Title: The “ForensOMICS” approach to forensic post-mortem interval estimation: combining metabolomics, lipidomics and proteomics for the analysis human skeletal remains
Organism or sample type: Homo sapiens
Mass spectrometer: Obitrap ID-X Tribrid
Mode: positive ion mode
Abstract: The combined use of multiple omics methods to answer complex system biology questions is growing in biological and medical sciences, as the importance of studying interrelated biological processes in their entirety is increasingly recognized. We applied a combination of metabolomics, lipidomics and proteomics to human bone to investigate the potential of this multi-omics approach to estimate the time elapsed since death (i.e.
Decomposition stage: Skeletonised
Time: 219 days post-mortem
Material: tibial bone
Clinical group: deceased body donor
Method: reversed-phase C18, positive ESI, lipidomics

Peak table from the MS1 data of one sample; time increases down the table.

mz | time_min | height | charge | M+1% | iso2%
561.3987 | 3.86 | 3.8e5 | - | - | -
751.5196 | 3.86 | 2.2e5 | - | - | -
393.2115 | 3.86 | 1.9e5 | - | - | -
487.3624 | 3.87 | 6.4e5 | - | - | -
443.3369 | 3.87 | 5.2e5 | 1 | 34 | -
433.3903 | 3.87 | 4.2e5 | - | - | -
473.3467 | 3.87 | 3.8e5 | - | - | -
450.4171 | 3.87 | 3.1e5 | - | - | -
429.3202 | 3.87 | 2.8e5 | - | - | -
609.4880 | 3.87 | 2.6e5 | - | - | -
367.3377 | 3.87 | 2.3e5 | - | - | -
1061.6320 | 3.88 | 9.6e5 | 1 | 75 | 26
687.5053 | 3.88 | 8.7e5 | - | - | -
614.4471 | 3.88 | 5.0e5 | - | - | -
629.4230 | 3.88 | 3.4e5 | 1 | 41 | -
637.5205 | 3.88 | 3.1e5 | 1 | 38 | -
532.3542 | 3.88 | 2.7e5 | - | - | -
486.3960 | 3.88 | 2.4e5 | - | - | -
550.4846 | 3.88 | 2.2e5 | - | - | -
459.3967 | 3.88 | 2.1e5 | - | - | -
652.4987 | 3.89 | 5.0e5 | 1 | 57 | -
1084.7083 | 3.89 | 4.8e5 | 1 | 55 | 24
1017.6640 | 3.89 | 4.0e5 | - | - | -
945.6539 | 3.89 | 2.6e5 | - | - | -
722.5812 | 3.89 | 2.4e5 | 1 | 47 | -
1087.6482 | 3.89 | 2.1e5 | 1 | 53 | -
739.6149 | 3.89 | 2.0e5 | - | - | -
463.3801 | 3.91 | 2.6e5 | - | - | -
599.4118 | 3.91 | 1.9e5 | - | - | -
607.4389 | 3.92 | 9.3e5 | 1 | 36 | -
1005.6656 | 3.92 | 7.2e5 | 1 | 77 | 29
1029.6545 | 3.92 | 2.2e5 | - | - | -
1050.7230 | 3.93 | 7.1e5 | 1 | 68 | -
691.5386 | 3.94 | 7.2e5 | 1 | 43 | -
879.6132 | 3.94 | 5.9e5 | - | - | -
708.5654 | 3.94 | 5.5e5 | 1 | 57 | -
568.4022 | 3.94 | 4.3e5 | - | - | -
553.7267 | 3.94 | 4.2e5 | - | - | -
660.9879 | 3.94 | 3.6e5 | - | - | -
408.2812 | 3.94 | 3.6e5 | - | - | -
